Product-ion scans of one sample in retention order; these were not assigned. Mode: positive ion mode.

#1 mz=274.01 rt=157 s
mass/charge	Int. (%)
167.1291	4
168.1327	6
214.9704	5
228.9496	100
228.9859	4
274.0070	52

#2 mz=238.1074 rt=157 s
mass/charge	Int. (%)
193.0497	100
206.0814	4
238.1073	15

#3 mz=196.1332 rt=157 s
mass/charge	Int. (%)
91.0542	5
105.0699	6
119.0492	41
133.0648	63
137.0598	9
151.0755	18
164.1071	100
178.1227	77
196.1331	19

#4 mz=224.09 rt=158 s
mass/charge	Int. (%)
149.0598	5
179.0345	26
179.0702	100
192.1018	15
224.0923	11

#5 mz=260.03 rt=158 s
mass/charge	Int. (%)
168.9647	5
196.9597	21
214.9704	16
242.0176	100
260.0291	7

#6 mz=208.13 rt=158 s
mass/charge	Int. (%)
101.0710	4
105.0699	7
133.0649	6
151.0755	18
163.0391	100
190.0865	3
190.1221	3
208.1332	27

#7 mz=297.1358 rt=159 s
mass/charge	Int. (%)
89.0056	10
101.0598	8
105.0005	6
107.0161	7
163.0424	100
177.1149	3
181.0530	25
221.0845	8
233.1294	4
239.0943	6
279.1308	10
297.1396	44

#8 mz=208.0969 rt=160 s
mass/charge	Int. (%)
101.0710	5
105.0699	6
107.0491	3
133.0647	5
151.0755	18
163.0391	100
170.1073	3
190.0866	4
190.1224	4
208.0965	37

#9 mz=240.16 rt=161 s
mass/charge	Int. (%)
91.0542	3
101.0598	6
105.0699	10
133.0648	19
151.0755	45
163.0755	14
195.0289	10
195.1211	4
208.1334	100
222.1128	6
222.1479	10
240.1568	9

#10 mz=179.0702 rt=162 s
mass/charge	Int. (%)
83.0493	17
91.0542	26
93.0699	10
95.0492	11
103.0542	26
105.0698	7
108.0570	6
119.0492	11
121.0648	12
136.0519	9
137.0598	25
149.0599	14
151.0756	7
179.0701	100

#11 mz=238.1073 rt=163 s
mass/charge	Int. (%)
193.0496	100
206.0811	4
238.1073	16

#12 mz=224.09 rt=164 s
mass/charge	Int. (%)
84.0809	4
149.0598	12
179.0343	51
179.0703	100
192.1019	18
224.0924	21

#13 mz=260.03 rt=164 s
mass/charge	Int. (%)
111.0861	8
168.9648	4
177.1151	4
184.9599	3
196.9597	19
214.9523	4
214.9707	15
242.0177	100
260.0301	7

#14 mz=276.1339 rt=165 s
mass/charge	Int. (%)
125.0949	73
230.9476	5
258.1238	100
276.1334	52

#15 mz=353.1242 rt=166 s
mass/charge	Int. (%)
139.0736	2
157.0836	2
160.9880	2
178.9988	3
197.1150	11
215.1256	9
237.0403	2
255.1568	27
289.1130	3
307.1260	3
317.1079	3
335.1229	9
335.1610	2
353.1253	100

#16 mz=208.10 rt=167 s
mass/charge	Int. (%)
105.0700	7
133.0649	7
151.0755	24
163.0392	100
163.0751	3
190.1226	5
208.0967	37

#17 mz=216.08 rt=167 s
mass/charge	Int. (%)
125.0153	3
153.0103	19
171.0208	15
185.0002	6
198.0682	100
216.0791	5

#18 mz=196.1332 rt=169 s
mass/charge	Int. (%)
84.0809	3
91.0542	4
102.0913	4
119.0492	37
133.0648	3
137.0598	8
151.0754	3
164.1071	100
196.1332	17

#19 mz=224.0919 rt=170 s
mass/charge	Int. (%)
149.0599	24
165.0549	4
167.0704	3
179.0341	100
179.0702	62
192.1020	23
193.0497	6
224.0922	42

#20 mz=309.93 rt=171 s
mass/charge	Int. (%)
126.1027	13
264.8681	100
309.9257	11

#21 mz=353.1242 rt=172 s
mass/charge	Int. (%)
157.0837	3
160.9883	3
197.1151	8
215.1257	8
229.1665	2
237.0399	3
247.1766	3
255.1568	24
289.1113	2
295.0814	2
307.1267	3
335.1214	7
335.1592	3
353.1256	100

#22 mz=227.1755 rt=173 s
mass/charge	Int. (%)
83.0856	4
100.1120	100
209.1649	30
227.1756	39

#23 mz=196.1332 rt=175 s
mass/charge	Int. (%)
84.0809	12
91.0543	4
102.0914	14
105.0699	3
119.0492	36
133.0649	10
137.0598	8
151.0755	3
164.1072	100
196.1333	54

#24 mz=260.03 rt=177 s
mass/charge	Int. (%)
168.9647	5
177.1150	3
184.9598	9
196.9597	21
198.9754	3
214.9704	16
242.0176	100
260.0295	7

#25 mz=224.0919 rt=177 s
mass/charge	Int. (%)
84.0809	5
102.0914	5
149.0599	19
165.0549	4
179.0341	100
179.0701	49
192.0658	3
192.1019	20
193.0497	45
206.1176	4
224.0921	42

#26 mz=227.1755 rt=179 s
mass/charge	Int. (%)
83.0856	4
100.1120	100
209.1648	32
227.1754	42

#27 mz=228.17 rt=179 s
mass/charge	Int. (%)
83.0856	4
84.0889	4
100.1121	100
101.1153	93
210.1683	60

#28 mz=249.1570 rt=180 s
mass/charge	Int. (%)
188.0942	1
203.1184	2
216.0896	3
231.1130	31
249.1573	100

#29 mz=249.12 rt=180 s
mass/charge	Int. (%)
188.0943	4
203.1183	7
216.0896	8
231.0039	3
231.1130	100

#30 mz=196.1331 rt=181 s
mass/charge	Int. (%)
84.0809	23
102.0914	28
105.0699	5
107.0491	3
119.0491	2
133.0649	20
148.0799	2
157.0852	1
164.1072	5
171.1104	2
178.1227	4
196.1333	100

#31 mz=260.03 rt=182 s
mass/charge	Int. (%)
168.9648	4
196.9598	20
214.9704	16
242.0176	100
260.0290	7

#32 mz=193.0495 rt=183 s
mass/charge	Int. (%)
79.0545	10
91.0543	18
95.0491	7
107.0493	49
113.1077	6
117.0914	6
127.0395	6
135.0443	28
148.9557	6
163.0389	7
165.0546	7
173.1760	9
178.0260	7
193.0495	100

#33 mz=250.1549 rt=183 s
mass/charge	Int. (%)
99.0918	25
107.0492	31
116.1184	14
126.1027	20
127.0867	100
144.1133	74
205.1334	3
222.1605	5
232.1449	67
232.9460	39
233.1286	48
250.1550	17

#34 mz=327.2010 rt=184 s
mass/charge	Int. (%)
81.0701	7
83.0493	100
85.0650	7
87.0442	23
89.0598	8
99.0441	11
101.0598	17
127.0755	13
129.0911	8
141.0910	15
157.0862	9
159.1018	10
177.1127	5
327.2010	16

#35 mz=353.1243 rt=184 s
mass/charge	Int. (%)
139.0731	2
157.0836	1
160.9880	2
178.9986	3
197.1149	12
215.1257	10
237.0403	2
255.1567	29
335.1177	1
353.1246	100

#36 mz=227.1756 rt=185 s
mass/charge	Int. (%)
83.0857	4
100.1121	100
209.1650	32
227.1757	43

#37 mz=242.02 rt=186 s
mass/charge	Int. (%)
90.0466	4
133.0647	5
151.0755	7
152.0796	6
153.0819	5
168.9649	28
179.0526	4
196.9598	60
198.9756	10
208.1329	6
210.1393	29
214.9705	54
224.1110	9
242.0178	100

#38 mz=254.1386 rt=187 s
mass/charge	Int. (%)
87.0918	4
147.1606	5
148.1645	5
151.0755	8
179.0704	100
208.1334	21
209.0811	70
254.1390	39

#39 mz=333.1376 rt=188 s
mass/charge	Int. (%)
117.0910	31
120.9954	9
122.9915	24
139.0060	29
140.0099	7
141.0016	100
141.0106	14
147.1606	4
157.0161	4
159.0117	14
170.1077	4
199.0426	21
275.1105	5
315.1329	11

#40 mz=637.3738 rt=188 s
mass/charge	Int. (%)
177.1150	100
178.1228	68
221.1652	90
244.0156	18
262.0260	13
592.3160	14

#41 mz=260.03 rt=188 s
mass/charge	Int. (%)
168.9647	5
196.9597	23
198.9753	3
214.9703	14
242.0175	100
260.0280	8

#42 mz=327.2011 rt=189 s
mass/charge	Int. (%)
75.0443	7
81.0701	8
83.0493	100
87.0442	37
89.0598	6
99.0441	20
101.0598	28
127.0754	24
129.0911	13
141.0911	14
145.0860	7
159.1018	17
177.1124	7
327.2039	23

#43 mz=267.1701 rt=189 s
mass/charge	Int. (%)
105.0700	10
133.0649	25
151.0756	50
157.9549	4
162.0915	6
163.0756	26
194.1178	100
206.1181	5
208.1335	55
222.1128	85
235.1444	33
249.1244	5
249.1599	7
267.1710	32

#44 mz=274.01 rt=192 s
mass/charge	Int. (%)
210.9388	3
228.9497	56
255.9968	100
274.0071	30

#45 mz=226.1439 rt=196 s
mass/charge	Int. (%)
79.0545	4
91.0543	5
105.0699	21
133.0649	37
151.0755	100
163.0755	38
181.0862	8
194.1178	77
195.1018	3
208.1332	11

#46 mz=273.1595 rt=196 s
mass/charge	Int. (%)
107.0493	33
150.0916	16
167.1181	100
179.1183	3
255.1492	6
256.1341	4
273.1617	42

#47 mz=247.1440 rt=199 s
mass/charge	Int. (%)
95.0492	11
107.0731	3
131.0733	2
134.0966	5
136.0759	34
160.1122	2
174.1279	8
184.1123	7
202.1228	25
204.1015	1
212.1074	6
229.1340	5
230.1188	1
247.1443	100

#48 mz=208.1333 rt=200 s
mass/charge	Int. (%)
79.0544	6
91.0543	9
97.0648	4
105.0700	37
115.0754	16
133.0648	43
151.0755	100
163.0391	7
163.0755	15
165.0912	3
208.1334	59

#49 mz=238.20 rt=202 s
mass/charge	Int. (%)
115.0753	4
117.0911	100
163.0755	6
175.1331	16
193.0861	6
193.1436	58
206.1176	3
220.0967	4
238.2018	5

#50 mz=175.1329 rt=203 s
mass/charge	Int. (%)
75.0443	25
79.0544	14
81.0701	17
87.0805	8
97.0649	98
99.0804	9
101.0962	4
114.1277	4
115.0755	100
115.1311	10
117.0911	62
175.1341	3

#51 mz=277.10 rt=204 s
mass/charge	Int. (%)
112.9927	9
115.0084	6
131.0017	11
133.0173	22
151.0280	11
185.0488	11
189.0437	14
191.0592	16
203.0591	21
205.0750	11
229.0750	32
231.0905	27
247.0854	55
249.1011	100

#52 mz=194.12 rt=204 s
mass/charge	Int. (%)
91.0543	5
107.0492	4
117.0911	17
118.0944	33
135.0442	5
149.0599	100
162.0916	4
194.1178	19

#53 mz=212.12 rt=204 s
mass/charge	Int. (%)
116.0487	8
125.0542	100
133.0173	5
134.0595	54
154.0751	8
183.0962	37
191.0592	8
212.1170	98

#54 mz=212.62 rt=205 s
mass/charge	Int. (%)
116.0486	8
125.0542	100
133.0173	5
134.0595	59
154.0751	9
183.0962	36
191.0592	8

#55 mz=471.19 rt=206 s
mass/charge	Int. (%)
83.0494	5
279.0991	3
279.1314	1
315.1780	7
333.1883	13
373.2201	31
389.1218	2
425.2327	1
435.1333	1
447.3491	1
471.1874	100

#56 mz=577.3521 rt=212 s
mass/charge	Int. (%)
177.1150	100
178.1228	71
221.1651	89
532.2938	17

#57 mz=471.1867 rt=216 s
mass/charge	Int. (%)
83.0493	3
257.1360	1
275.1467	2
315.1779	21
331.1727	2
333.1883	16
373.2202	41
453.1797	2
471.1875	100

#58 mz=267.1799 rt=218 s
mass/charge	Int. (%)
75.0443	61
91.0390	4
93.0547	15
97.0648	9
99.0805	8
113.0598	4
115.0754	22
117.0910	100
133.0860	38
151.0966	9
173.1172	5
175.1330	20
191.1279	7
267.1801	22

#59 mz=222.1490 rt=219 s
mass/charge	Int. (%)
79.0545	3
80.0497	4
99.0441	7
106.0653	6
108.0809	17
122.0965	8
133.0648	3
150.0915	32
177.0547	9
179.1067	8
194.1541	7
204.1383	9
205.1222	4
222.1492	100

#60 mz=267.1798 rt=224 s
mass/charge	Int. (%)
75.0443	74
91.0390	6
93.0547	11
97.0648	9
99.0805	8
113.0597	3
115.0754	24
117.0910	100
133.0860	44
151.0966	8
173.1174	5
175.1329	10
191.1279	5
267.1801	19

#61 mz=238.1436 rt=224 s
mass/charge	Int. (%)
133.0649	5
135.0805	14
163.0755	77
181.0861	19
193.0861	100
206.1178	6
238.1441	13

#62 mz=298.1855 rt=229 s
mass/charge	Int. (%)
83.0493	9
101.0598	100
107.0340	4
115.0754	8
117.0911	55
119.0704	3
147.0653	19
165.0760	6
175.1331	8
205.1072	12
263.1492	5
281.1593	33

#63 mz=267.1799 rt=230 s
mass/charge	Int. (%)
75.0443	100
81.0700	9
91.0390	7
97.0648	13
99.0805	28
113.0597	9
115.0754	31
117.0910	56
133.0860	72
143.1068	8
173.1173	11
191.1280	11
209.1386	10
267.1801	28

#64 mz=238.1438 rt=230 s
mass/charge	Int. (%)
133.0648	4
135.0805	14
163.0755	78
181.0860	18
193.0861	100
206.1178	7
238.1439	12

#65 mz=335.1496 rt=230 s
mass/charge	Int. (%)
86.0614	4
139.0730	8
155.0680	15
197.1149	16
213.1100	38
215.1266	3
255.1571	7
257.1369	5
271.1517	63
285.1309	5
303.1362	6
317.1502	7
320.1259	3
335.1509	100

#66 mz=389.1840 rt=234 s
mass/charge	Int. (%)
117.0911	21
120.9955	27
139.0061	100
157.0167	13
179.0376	4
197.0479	28

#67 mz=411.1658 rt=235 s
mass/charge	Int. (%)
139.0734	2
157.0836	2
178.9985	2
197.1149	9
215.1256	4
237.0401	2
255.1568	17
271.1528	3
273.1671	18
295.0818	2
313.1980	41
353.1245	2
393.1613	3
411.1664	100

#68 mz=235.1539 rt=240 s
mass/charge	Int. (%)
83.0493	100
85.0649	7
87.0442	6
101.0598	11
129.0911	3
141.0911	12
159.1017	7

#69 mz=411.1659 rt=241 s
mass/charge	Int. (%)
139.0730	2
157.0836	2
160.9879	2
178.9985	2
197.1149	10
215.1257	2
237.0403	2
255.1566	21
271.1514	3
273.1670	20
295.0814	1
313.1979	45
393.1569	2
411.1661	100

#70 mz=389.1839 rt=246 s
mass/charge	Int. (%)
99.0806	4
117.0911	17
120.9955	26
139.0061	100
157.0168	12
179.0370	3
197.0480	24
212.0990	4
289.1326	4
309.0941	5
344.1729	4

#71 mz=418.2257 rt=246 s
mass/charge	Int. (%)
105.0699	6
115.0755	9
133.0649	11
135.0805	24
151.0755	21
165.0370	6
178.1228	96
189.0911	3
194.1177	100
209.1172	4
265.1432	5
400.2157	33
418.2278	7

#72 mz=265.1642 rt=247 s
mass/charge	Int. (%)
81.0701	29
83.0493	98
85.0649	23
87.0441	26
99.0441	100
101.0598	61
109.0649	9
115.0754	10
127.0754	73
141.0910	7
157.0861	8
159.1018	10
189.1122	15
265.1628	9

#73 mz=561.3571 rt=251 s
mass/charge	Int. (%)
115.0753	7
133.0647	5
135.0804	17
151.0754	4
173.0962	7
178.1226	100
189.0910	5
516.2989	25

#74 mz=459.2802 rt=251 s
mass/charge	Int. (%)
75.0444	19
81.0702	13
83.0493	100
87.0442	24
99.0441	10
101.0598	18
127.0755	32
129.0910	13
133.0861	12
141.0911	20
159.1019	14
170.1073	9
211.0097	18
447.3475	12

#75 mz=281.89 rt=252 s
mass/charge	Int. (%)
111.0861	34
178.1225	6
264.8679	100
266.1206	4
267.1238	4
281.8941	4

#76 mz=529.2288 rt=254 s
mass/charge	Int. (%)
83.0493	4
227.1254	1
315.1775	3
333.1882	2
355.2094	2
373.2199	20
389.2147	3
391.2304	16
413.2512	2
431.2617	38
453.1766	1
511.2179	2
529.2291	100

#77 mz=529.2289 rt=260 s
mass/charge	Int. (%)
83.0493	3
169.0836	2
297.1670	2
315.1777	12
333.1883	3
355.2094	3
373.2200	27
389.2151	3
391.2306	24
413.2515	2
431.2619	44
453.1766	3
511.2195	3
529.2294	100

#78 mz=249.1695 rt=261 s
mass/charge	Int. (%)
75.0443	100
91.0390	10
97.0648	11
99.0805	4
113.0597	5
115.0754	26
117.0910	9
133.0860	51
173.1175	3
191.1278	7
249.1702	7

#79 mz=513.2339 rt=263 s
mass/charge	Int. (%)
83.0493	7
227.1256	58
285.1669	5
331.1718	3
359.2044	6
373.2203	10
389.2148	62
431.2618	81
447.2573	3
513.2302	100

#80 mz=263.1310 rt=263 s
mass/charge	Int. (%)
75.0265	24
87.0264	4
89.0421	4
91.0212	14
97.0650	3
101.0420	5
103.0213	11
117.0909	4
129.0369	7
147.0475	100
187.0787	5
205.0894	34
246.1122	8
263.1328	25

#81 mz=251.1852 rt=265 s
mass/charge	Int. (%)
99.0804	7
101.0961	4
115.0754	7
117.0910	100
175.1329	17
193.1435	8
251.1855	12

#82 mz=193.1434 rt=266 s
mass/charge	Int. (%)
75.0443	44
83.0493	4
83.0856	49
89.0597	45
101.0598	100
101.0961	97
103.0753	7
117.0909	5
119.0703	61
119.1067	10
137.0808	15
145.1223	5
193.1435	8

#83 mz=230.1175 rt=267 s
mass/charge	Int. (%)
107.0491	100
124.0757	28
230.1178	12

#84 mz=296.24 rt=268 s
mass/charge	Int. (%)
117.0910	22
135.1016	3
175.1329	3
251.1853	21
264.8679	100

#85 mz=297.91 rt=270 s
mass/charge	Int. (%)
117.0910	6
118.0944	5
147.0475	3
157.9552	3
253.1908	11
263.1311	4
266.8660	100
297.9081	23

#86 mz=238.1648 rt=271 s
mass/charge	Int. (%)
87.0442	14
105.0547	11
117.0910	61
145.0860	100
161.1174	6
221.1386	22

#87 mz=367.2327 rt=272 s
mass/charge	Int. (%)
75.0443	9
81.0700	15
83.0493	100
85.0649	8
87.0441	26
99.0441	9
101.0598	18
109.0648	7
115.0754	6
127.0754	33
129.0910	13
141.0910	16
159.1017	12
367.2326	11

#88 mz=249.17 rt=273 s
mass/charge	Int. (%)
75.0443	32
87.0805	4
97.0648	34
99.0804	5
113.0597	4
115.0754	100
117.0910	12
133.0859	16
173.1173	4
249.1698	6

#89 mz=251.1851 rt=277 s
mass/charge	Int. (%)
99.0805	6
115.0755	7
117.0911	100
175.1330	15
251.1853	13

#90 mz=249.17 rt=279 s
mass/charge	Int. (%)
75.0443	100
85.0649	4
87.0805	3
91.0390	10
97.0648	37
99.0804	10
113.0597	13
115.0754	92
117.0910	15
133.0860	58
173.1173	9
191.1278	8
249.1698	24

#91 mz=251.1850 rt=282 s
mass/charge	Int. (%)
99.0805	9
115.0754	6
117.0911	100
175.1330	13
233.1748	3
251.1853	15

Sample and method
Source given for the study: environmental samples
MS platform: Q Exactive
Preparation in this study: Dissolved organic matter extracted by solid phase extraction (PPL); untargeted LC-MS/MS on a Q Exactive.
Setting: coral reef incubation experiment
Material: coral reef dissolved organic matter (PPL extract)
Extract: solid phase extraction PPL
Data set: Coral reef DOM - REACTOME Hawaii 2017
